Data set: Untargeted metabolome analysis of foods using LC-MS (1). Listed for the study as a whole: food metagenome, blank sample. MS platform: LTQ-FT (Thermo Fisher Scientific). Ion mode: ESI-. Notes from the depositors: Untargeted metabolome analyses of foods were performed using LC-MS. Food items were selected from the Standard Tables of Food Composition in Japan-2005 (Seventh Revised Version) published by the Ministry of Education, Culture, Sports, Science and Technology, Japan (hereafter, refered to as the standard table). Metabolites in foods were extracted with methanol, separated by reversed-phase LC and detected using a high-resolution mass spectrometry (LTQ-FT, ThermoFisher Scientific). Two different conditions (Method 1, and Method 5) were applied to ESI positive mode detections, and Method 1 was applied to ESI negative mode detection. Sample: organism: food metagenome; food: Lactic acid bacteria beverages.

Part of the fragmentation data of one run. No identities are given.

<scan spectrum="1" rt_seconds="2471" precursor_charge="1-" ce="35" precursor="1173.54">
<mz_array>1156.54 1155.52 1144.59 1143.62 1138.58 1137.64 1045.54 1044.49 1027.45 1026.46 1014.53 1009.46 1008.46 997.45 996.45 958.48 957.49 940.51 939.57 922.45 882.42 825.48 824.42 806.41 711.41 695.50 672.46 500.29</mz_array>
<intensity_array>203 387 41 59 49 62 392 999 108 185 40 45 104 34 65 35 122 38 110 66 35 165 251 34 66 69 74 199</intensity_array>
</scan>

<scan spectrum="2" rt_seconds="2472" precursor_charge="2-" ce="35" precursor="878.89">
<mz_array>1252.63 1234.57 927.47 864.09 861.15 855.09 849.04 840.15 830.44 814.61 805.62 799.69 796.57 795.13 790.62 786.66 785.95 784.54 780.12 777.08 775.17 774.32 771.11 762.14 730.46 721.60 713.67 634.66</mz_array>
<intensity_array>64 56 115 999 319 550 86 67 134 799 233 217 97 702 227 211 481 42 371 63 99 86 201 127 66 149 40 40</intensity_array>
</scan>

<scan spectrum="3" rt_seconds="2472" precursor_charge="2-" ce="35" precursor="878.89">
<mz_array>1234.51 927.42 870.05 864.17 861.65 860.92 855.23 849.49 830.45 815.56 814.68 806.49 805.72 799.65 795.49 794.88 790.74 787.17 786.15 780.56 779.94 777.52 775.31 774.46 771.51 770.82 762.23 730.68</mz_array>
<intensity_array>50 108 74 999 155 91 480 49 123 63 790 59 273 149 350 399 179 102 549 89 160 68 54 68 48 68 134 72</intensity_array>
</scan>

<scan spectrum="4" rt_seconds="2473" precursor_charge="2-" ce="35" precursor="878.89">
<mz_array>927.43 870.58 869.91 865.04 864.24 862.10 861.29 855.68 854.94 830.36 815.13 814.47 806.11 805.39 799.69 796.77 795.96 795.21 791.13 790.39 787.07 786.19 780.63 779.86 777.18 774.61 771.21 762.26</mz_array>
<intensity_array>84 59 104 129 999 82 286 289 198 124 490 462 264 99 227 81 105 671 140 107 177 710 219 169 113 72 109 135</intensity_array>
</scan>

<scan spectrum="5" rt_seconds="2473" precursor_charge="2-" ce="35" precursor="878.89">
<mz_array>928.49 870.63 865.57 864.64 862.12 861.46 855.64 849.38 840.51 831.39 830.37 815.08 806.54 805.91 800.73 799.92 797.32 796.17 795.37 791.08 787.44 786.58 781.11 780.35 777.99 775.06 771.40 762.55</mz_array>
<intensity_array>77 252 87 999 98 154 347 60 59 90 63 803 126 144 63 110 61 195 468 128 80 597 63 188 57 74 80 121</intensity_array>
</scan>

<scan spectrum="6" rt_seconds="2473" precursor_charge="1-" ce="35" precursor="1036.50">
<mz_array>1018.46 992.41 946.46 916.46 902.55 874.42 872.54 830.52 786.63</mz_array>
<intensity_array>46 120 420 114 124 999 23 381 35</intensity_array>
</scan>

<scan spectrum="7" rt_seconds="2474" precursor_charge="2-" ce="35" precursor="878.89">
<mz_array>1263.61 1252.44 927.42 864.08 861.14 855.09 849.24 839.93 830.46 814.60 805.65 799.68 796.60 795.55 794.94 790.57 786.12 780.05 777.09 775.65 774.40 771.16 762.02 759.42 747.17 730.40 721.66 625.85</mz_array>
<intensity_array>44 62 108 999 283 377 103 43 115 695 222 140 80 145 401 185 527 301 76 47 46 127 122 46 63 69 71 43</intensity_array>
</scan>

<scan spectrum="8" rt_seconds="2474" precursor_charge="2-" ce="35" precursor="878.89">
<mz_array>1234.48 927.51 869.96 865.06 864.22 861.57 860.93 855.57 854.93 831.46 830.48 814.65 806.11 805.49 799.66 797.04 796.18 795.14 790.72 786.61 785.94 781.43 780.15 777.11 771.04 762.13 721.64 713.93</mz_array>
<intensity_array>47 87 57 55 999 181 114 243 229 44 128 672 189 91 174 49 77 556 225 267 428 63 231 64 133 110 68 45</intensity_array>
</scan>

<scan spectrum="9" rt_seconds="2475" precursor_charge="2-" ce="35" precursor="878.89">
<mz_array>927.47 870.09 865.02 864.15 862.19 861.16 856.00 855.24 830.36 815.50 814.64 806.18 805.36 800.15 799.43 797.03 796.22 795.15 790.67 787.07 786.10 781.13 780.12 775.33 770.98 762.23 730.68 721.58</mz_array>
<intensity_array>105 154 205 999 61 212 101 360 124 104 740 183 139 135 104 65 108 598 204 142 655 73 254 56 106 127 57 67</intensity_array>
</scan>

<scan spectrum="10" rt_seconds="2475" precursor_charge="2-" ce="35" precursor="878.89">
<mz_array>928.50 927.46 870.60 865.15 864.52 861.71 856.68 855.67 849.61 846.58 831.41 830.43 815.64 814.97 806.13 800.13 796.72 795.57 791.05 787.72 786.62 781.22 780.44 777.39 775.13 771.43 762.55 722.09</mz_array>
<intensity_array>90 59 172 400 999 323 83 566 87 65 85 102 249 763 319 225 105 771 213 111 796 131 244 107 77 137 185 80</intensity_array>
</scan>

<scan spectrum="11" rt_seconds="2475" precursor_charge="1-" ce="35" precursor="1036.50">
<mz_array>1018.48 992.45 946.42 916.50 902.41 874.41 872.58 830.44 786.46</mz_array>
<intensity_array>42 114 423 141 130 999 24 365 47</intensity_array>
</scan>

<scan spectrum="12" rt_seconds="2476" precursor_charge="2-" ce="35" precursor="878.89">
<mz_array>927.46 870.16 865.11 864.15 862.09 861.21 856.04 855.22 849.26 840.44 830.43 815.56 814.67 806.48 805.71 799.72 797.04 796.15 795.16 790.70 787.06 786.19 781.00 780.15 771.13 762.09 730.72 721.64</mz_array>
<intensity_array>80 116 159 999 109 205 110 391 70 57 121 119 722 62 188 160 81 80 601 130 118 539 59 262 124 104 82 57</intensity_array>
</scan>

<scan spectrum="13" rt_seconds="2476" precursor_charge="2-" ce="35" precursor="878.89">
<mz_array>928.47 871.12 870.45 865.15 864.48 861.68 856.65 855.65 831.40 830.49 816.07 815.11 806.09 799.96 796.81 795.54 791.76 791.02 787.74 786.62 781.18 780.37 777.62 771.35 762.52 730.88 721.75 626.36</mz_array>
<intensity_array>105 70 159 508 973 295 91 602 102 117 73 999 370 193 117 840 100 170 162 840 163 274 112 107 144 105 83 73</intensity_array>
</scan>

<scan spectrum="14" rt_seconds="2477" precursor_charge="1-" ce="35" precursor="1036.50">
<mz_array>1018.47 992.40 946.46 916.40 902.49 874.43 872.58 830.53 786.55</mz_array>
<intensity_array>51 129 414 115 133 999 37 374 36</intensity_array>
</scan>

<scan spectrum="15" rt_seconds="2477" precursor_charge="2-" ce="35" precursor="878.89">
<mz_array>929.48 928.43 870.96 865.99 865.09 862.18 856.12 850.19 847.22 831.49 816.11 815.41 807.07 806.35 801.18 800.41 797.53 796.72 795.85 791.47 787.64 786.85 781.67 780.86 772.13 762.86 731.37 722.64</mz_array>
<intensity_array>45 47 109 94 999 323 482 67 53 63 155 613 93 164 73 135 50 134 561 149 207 471 82 229 122 86 94 56</intensity_array>
</scan>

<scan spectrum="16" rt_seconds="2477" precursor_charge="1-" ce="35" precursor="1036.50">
<mz_array>1019.43 1018.53 993.61 992.53 947.49 946.40 917.59 916.41 903.55 902.48 875.46 874.45 872.48 831.56 830.40 787.55 786.52</mz_array>
<intensity_array>33 44 58 113 258 400 66 132 69 91 534 999 22 184 306 23 31</intensity_array>
</scan>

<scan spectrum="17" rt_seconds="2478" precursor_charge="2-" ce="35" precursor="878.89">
<mz_array>929.52 928.43 870.99 865.13 862.62 861.98 856.67 855.99 831.50 830.48 816.09 815.43 807.23 806.47 801.07 800.37 797.59 796.61 795.88 791.52 788.12 787.17 786.42 781.66 780.88 771.83 762.92 722.31</mz_array>
<intensity_array>50 61 122 999 134 153 131 316 66 48 169 565 95 188 73 147 52 171 475 137 75 504 156 62 219 101 85 57</intensity_array>
</scan>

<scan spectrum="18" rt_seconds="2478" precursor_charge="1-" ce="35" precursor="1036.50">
<mz_array>1018.49 993.54 992.47 947.42 946.46 917.55 916.45 903.44 902.48 875.44 874.41 872.49 831.48 830.49 786.51</mz_array>
<intensity_array>49 51 104 147 406 31 117 45 99 353 999 25 123 301 30</intensity_array>
</scan>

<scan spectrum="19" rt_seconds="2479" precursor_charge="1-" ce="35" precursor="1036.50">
<mz_array>1020.45 994.55 993.56 948.56 947.47 946.41 918.50 917.44 916.36 904.47 903.38 902.46 876.46 875.56 874.62 832.43 831.48 830.43 788.61</mz_array>
<intensity_array>80 174 40 568 205 30 173 41 29 156 67 24 999 545 195 337 205 69 25</intensity_array>
</scan>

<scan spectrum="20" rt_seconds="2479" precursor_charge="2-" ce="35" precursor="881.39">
<mz_array>871.43 866.09 865.42 863.58 862.65 856.60 850.70 847.85 831.46 816.09 815.30 807.09 801.24 798.18 797.14 796.36 791.85 788.72 787.64 786.73 782.13 781.26 778.67 775.83 772.33 763.69 731.76 723.11</mz_array>
<intensity_array>202 509 901 73 395 590 100 86 82 999 165 333 210 102 267 674 158 115 697 257 132 307 100 69 195 129 74 89</intensity_array>
</scan>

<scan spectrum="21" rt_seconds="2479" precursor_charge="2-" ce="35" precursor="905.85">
<mz_array>928.47 927.42 891.49 890.82 888.91 888.08 885.41 884.26 883.07 882.14 879.51 876.57 875.72 873.61 872.89 866.98 853.89 822.49 821.78 814.01 813.11 807.63 806.90 804.16 797.83 789.36 769.83 704.60</mz_array>
<intensity_array>83 161 685 999 70 591 155 428 173 991 114 82 76 128 126 115 120 380 567 74 908 142 272 142 246 79 107 69</intensity_array>
</scan>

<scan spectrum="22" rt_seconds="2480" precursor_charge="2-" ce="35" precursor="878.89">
<mz_array>871.09 865.62 864.94 862.60 861.95 856.13 850.11 847.10 831.48 830.42 815.51 806.58 800.56 797.64 796.66 795.89 791.53 788.08 787.11 786.41 781.66 780.95 778.20 772.57 771.77 762.88 731.17 722.33</mz_array>
<intensity_array>200 380 874 132 210 563 85 80 81 79 999 303 227 85 207 672 175 87 782 122 97 195 63 75 142 110 94 78</intensity_array>
</scan>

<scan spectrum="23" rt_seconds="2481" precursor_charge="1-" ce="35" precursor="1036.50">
<mz_array>1019.49 1018.47 993.53 992.46 976.50 947.43 946.44 917.44 916.52 903.53 902.45 875.50 874.43 872.51 831.50 830.46 787.57 786.48</mz_array>
<intensity_array>28 43 71 136 21 275 414 65 122 59 89 552 999 25 244 331 20 26</intensity_array>
</scan>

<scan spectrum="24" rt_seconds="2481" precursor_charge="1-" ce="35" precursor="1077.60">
<mz_array>1033.56 989.61</mz_array>
<intensity_array>999 170</intensity_array>
</scan>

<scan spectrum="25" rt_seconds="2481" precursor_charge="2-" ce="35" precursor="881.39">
<mz_array>871.44 865.64 863.19 862.47 857.09 856.40 850.35 831.48 816.70 816.00 815.36 807.18 801.60 800.82 798.15 797.07 796.30 792.12 788.17 787.33 782.19 781.53 780.88 778.71 772.70 771.94 763.65 762.73</mz_array>
<intensity_array>145 999 156 172 141 319 69 67 162 543 139 265 65 154 70 172 564 120 195 503 85 150 89 69 147 64 102 63</intensity_array>
</scan>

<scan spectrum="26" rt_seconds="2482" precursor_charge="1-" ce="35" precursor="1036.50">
<mz_array>1020.54 994.47 993.50 990.56 978.43 976.37 948.53 947.63 946.76 918.44 917.45 916.25 904.44 903.45 876.58 875.52 874.44 858.31 832.52 831.39 830.45 788.59</mz_array>
<intensity_array>91 178 63 22 26 26 460 202 31 144 50 21 118 42 999 494 145 21 364 164 82 34</intensity_array>
</scan>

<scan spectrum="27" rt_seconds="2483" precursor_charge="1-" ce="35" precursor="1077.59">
<mz_array>1033.59 989.69</mz_array>
<intensity_array>999 152</intensity_array>
</scan>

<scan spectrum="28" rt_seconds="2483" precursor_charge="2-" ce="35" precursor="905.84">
<mz_array>927.39 891.56 890.89 890.27 888.55 887.79 884.39 883.68 882.56 881.80 879.45 875.91 874.66 872.98 866.64 865.85 853.67 832.12 822.50 821.65 813.59 812.77 807.49 806.71 803.92 797.96 788.90 769.68</mz_array>
<intensity_array>214 250 999 138 82 425 409 250 243 773 72 157 68 208 145 98 159 93 171 734 123 832 104 317 238 121 106 72</intensity_array>
</scan>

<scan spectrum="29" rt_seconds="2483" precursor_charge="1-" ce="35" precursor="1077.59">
<mz_array>1034.56 1033.61 990.64 989.77</mz_array>
<intensity_array>999 898 123 153</intensity_array>
</scan>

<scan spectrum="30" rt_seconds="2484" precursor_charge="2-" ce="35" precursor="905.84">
<mz_array>1288.34 928.45 927.47 892.05 891.04 888.47 887.82 885.43 884.39 883.60 882.47 881.86 879.44 875.09 873.05 867.21 866.28 853.74 822.48 821.72 814.09 813.03 807.50 806.82 804.01 798.38 797.68 769.47</mz_array>
<intensity_array>52 67 146 43 999 225 272 74 294 129 251 510 48 64 168 82 62 119 200 463 43 785 77 207 156 55 81 43</intensity_array>
</scan>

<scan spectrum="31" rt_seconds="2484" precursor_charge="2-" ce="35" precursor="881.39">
<mz_array>871.51 866.65 865.65 863.54 862.72 857.07 856.45 850.51 832.38 816.54 815.89 807.63 806.82 800.94 798.26 797.14 796.40 792.13 791.47 788.62 787.54 782.08 781.23 778.51 776.23 772.70 764.06 763.30</mz_array>
<intensity_array>113 77 999 54 266 251 228 56 52 231 511 160 136 187 81 171 481 86 61 81 621 128 150 83 54 99 68 74</intensity_array>
</scan>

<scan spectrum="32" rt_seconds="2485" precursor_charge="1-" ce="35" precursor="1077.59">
<mz_array>1033.58 989.65</mz_array>
<intensity_array>999 163</intensity_array>
</scan>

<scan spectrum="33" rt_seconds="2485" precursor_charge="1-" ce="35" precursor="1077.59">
<mz_array>1034.57 1033.63 990.68 989.74</mz_array>
<intensity_array>873 999 131 150</intensity_array>
</scan>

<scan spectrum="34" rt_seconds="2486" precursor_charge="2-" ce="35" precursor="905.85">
<mz_array>1288.40 927.43 891.49 890.75 888.47 887.74 885.19 884.29 883.65 882.05 881.26 879.30 875.91 872.93 867.01 866.22 853.75 844.70 830.59 822.65 821.72 813.03 812.43 806.67 804.05 798.01 797.07 782.74</mz_array>
<intensity_array>62 155 158 999 147 318 75 368 125 557 154 69 90 149 73 70 94 79 86 108 639 390 129 211 111 110 65 69</intensity_array>
</scan>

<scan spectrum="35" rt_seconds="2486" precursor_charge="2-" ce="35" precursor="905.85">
<mz_array>1288.26 981.24 928.63 927.43 892.08 891.14 888.89 888.09 885.45 884.18 882.46 881.82 879.45 876.53 875.62 873.44 872.75 867.20 866.42 854.42 821.91 814.15 813.08 806.92 804.14 798.11 782.78 644.45</mz_array>
<intensity_array>35 34 48 146 65 999 36 414 85 300 334 269 42 43 46 112 51 111 51 39 486 60 678 202 168 102 33 42</intensity_array>
</scan>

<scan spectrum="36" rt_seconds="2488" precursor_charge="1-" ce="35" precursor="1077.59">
<mz_array>1034.56 1033.67 990.62 989.66</mz_array>
<intensity_array>874 999 135 149</intensity_array>
</scan>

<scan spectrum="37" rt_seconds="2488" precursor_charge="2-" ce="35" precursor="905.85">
<mz_array>1288.45 928.46 927.46 891.02 890.33 888.52 887.72 884.26 882.45 881.80 879.01 876.01 874.66 872.84 866.80 853.85 845.00 822.66 821.66 813.39 812.75 807.12 806.49 804.41 803.73 797.85 789.06 782.90</mz_array>
<intensity_array>63 71 197 999 271 166 287 533 267 557 46 100 59 156 103 54 49 50 765 203 668 192 112 74 131 117 90 54</intensity_array>
</scan>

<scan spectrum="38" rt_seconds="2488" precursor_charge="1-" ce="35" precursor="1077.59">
<mz_array>1035.71 1034.66 1033.98 991.66 990.60</mz_array>
<intensity_array>661 999 154 131 156</intensity_array>
</scan>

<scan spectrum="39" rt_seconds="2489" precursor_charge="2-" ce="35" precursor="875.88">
<mz_array>811.73 786.14 777.13 770.85 767.96 756.53 755.86 722.00 721.35 714.19</mz_array>
<intensity_array>32 999 135 32 20 25 26 31 48 100</intensity_array>
</scan>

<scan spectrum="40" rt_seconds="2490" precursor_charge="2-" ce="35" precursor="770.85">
<mz_array>1411.71 1410.56 1264.58 1263.55 1251.57 928.40 927.46 762.55 761.91 756.11 753.12 747.03 741.26 740.26 718.57 713.60 704.44 698.48 686.98 679.13 678.12 672.02 669.24 662.84 649.43 614.45 606.01 596.50</mz_array>
<intensity_array>55 64 158 217 50 86 198 101 272 768 592 999 88 67 70 457 77 149 381 77 604 83 127 52 72 100 236 79</intensity_array>
</scan>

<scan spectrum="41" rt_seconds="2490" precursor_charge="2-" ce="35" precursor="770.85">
<mz_array>1264.56 1263.53 1212.49 928.55 927.48 762.62 761.92 756.15 753.56 752.91 747.97 747.14 740.61 738.07 732.23 713.66 704.97 698.66 687.16 679.16 678.10 672.15 669.59 668.86 649.69 614.39 605.91 596.42</mz_array>
<intensity_array>115 136 63 78 171 162 448 711 258 313 81 999 91 56 60 431 67 68 325 87 517 98 62 54 51 114 105 66</intensity_array>
</scan>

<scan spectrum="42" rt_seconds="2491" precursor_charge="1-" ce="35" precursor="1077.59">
<mz_array>1035.58 1034.63 1033.98 991.69 990.62 989.82</mz_array>
<intensity_array>732 999 154 114 147 28</intensity_array>
</scan>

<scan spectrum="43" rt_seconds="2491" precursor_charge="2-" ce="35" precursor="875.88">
<mz_array>811.51 786.08 777.03 770.83 755.91 735.04 721.41 714.02 712.46</mz_array>
<intensity_array>36 999 109 69 77 28 78 89 24</intensity_array>
</scan>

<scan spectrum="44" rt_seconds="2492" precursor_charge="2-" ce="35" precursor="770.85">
<mz_array>1410.47 1264.53 1263.58 928.43 927.38 762.66 761.89 756.59 755.94 753.07 747.07 741.04 738.21 732.07 718.52 713.59 704.82 698.61 687.08 678.12 672.10 669.19 649.63 634.55 614.39 606.55 605.92 596.48</mz_array>
<intensity_array>74 70 208 64 196 56 361 236 582 697 999 64 97 84 70 606 67 114 336 660 120 106 73 79 100 59 177 86</intensity_array>
</scan>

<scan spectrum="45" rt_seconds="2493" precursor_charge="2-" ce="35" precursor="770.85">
<mz_array>1410.54 1264.56 1263.57 928.51 927.45 762.59 761.96 757.10 756.19 753.99 753.16 748.04 747.18 740.56 738.14 713.66 698.71 687.58 686.90 678.96 678.10 671.93 669.16 663.08 649.65 614.52 606.15 596.53</mz_array>
<intensity_array>78 107 195 65 227 259 613 65 999 74 678 88 907 101 127 621 112 125 204 69 691 75 148 72 81 109 221 103</intensity_array>
</scan>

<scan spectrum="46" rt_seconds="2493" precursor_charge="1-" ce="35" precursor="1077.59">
<mz_array>1035.59 1034.57 991.60 990.65 989.91</mz_array>
<intensity_array>294 999 47 117 22</intensity_array>
</scan>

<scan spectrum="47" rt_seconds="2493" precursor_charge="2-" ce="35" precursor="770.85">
<mz_array>1410.54 1263.62 928.46 927.47 763.09 762.12 756.57 755.92 754.04 753.21 748.10 747.24 741.19 738.17 732.12 713.73 705.23 698.73 687.19 679.02 678.15 672.17 669.13 663.02 649.60 614.40 606.04 597.23</mz_array>
<intensity_array>65 133 97 163 56 999 421 305 102 399 122 732 77 52 62 371 53 51 360 116 537 84 71 58 86 102 130 55</intensity_array>
</scan>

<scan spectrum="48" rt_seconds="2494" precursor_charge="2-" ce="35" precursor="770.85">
<mz_array>1411.51 1265.57 1264.57 929.41 928.47 927.48 762.56 757.54 756.59 754.47 753.58 748.48 747.62 741.18 738.58 714.55 713.91 698.93 687.50 679.64 678.52 672.65 670.10 669.37 635.05 614.39 606.36 597.43</mz_array>
<intensity_array>77 65 128 54 119 62 999 53 741 62 350 54 691 76 50 101 272 56 307 74 537 94 57 59 53 62 133 54</intensity_array>
</scan>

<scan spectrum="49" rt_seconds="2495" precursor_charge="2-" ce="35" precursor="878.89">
<mz_array>927.44 870.10 864.19 861.14 855.15 848.97 846.39 840.06 830.44 814.68 806.12 805.44 799.71 796.58 795.21 790.57 787.15 786.11 780.10 777.33 774.63 771.23 762.24 730.46 721.54 706.49 634.37 625.99</mz_array>
<intensity_array>137 67 999 261 430 56 53 65 158 816 117 215 168 108 647 147 57 728 278 73 70 195 116 63 83 58 54 68</intensity_array>
</scan>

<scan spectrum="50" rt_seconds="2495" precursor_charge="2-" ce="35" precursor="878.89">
<mz_array>927.39 870.16 864.97 864.21 862.10 861.31 855.41 849.03 830.45 815.16 814.47 806.64 805.76 799.76 795.13 790.67 787.51 786.54 785.92 781.06 780.09 777.34 775.73 774.68 771.19 762.16 730.53 634.58</mz_array>
<intensity_array>84 106 56 999 58 330 652 52 122 284 481 62 291 177 578 175 57 392 480 59 239 110 70 59 200 92 82 55</intensity_array>
</scan>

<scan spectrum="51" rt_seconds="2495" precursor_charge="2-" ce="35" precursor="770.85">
<mz_array>1410.54 1264.55 1263.59 1212.60 928.58 927.48 762.05 756.56 755.96 753.21 747.61 746.97 740.58 738.26 732.31 713.65 704.51 698.39 687.17 678.09 672.11 669.08 663.14 649.28 634.67 614.42 605.99 596.39</mz_array>
<intensity_array>114 96 285 97 136 441 537 444 871 807 709 947 112 180 126 902 92 86 364 999 220 152 94 93 167 210 289 117</intensity_array>
</scan>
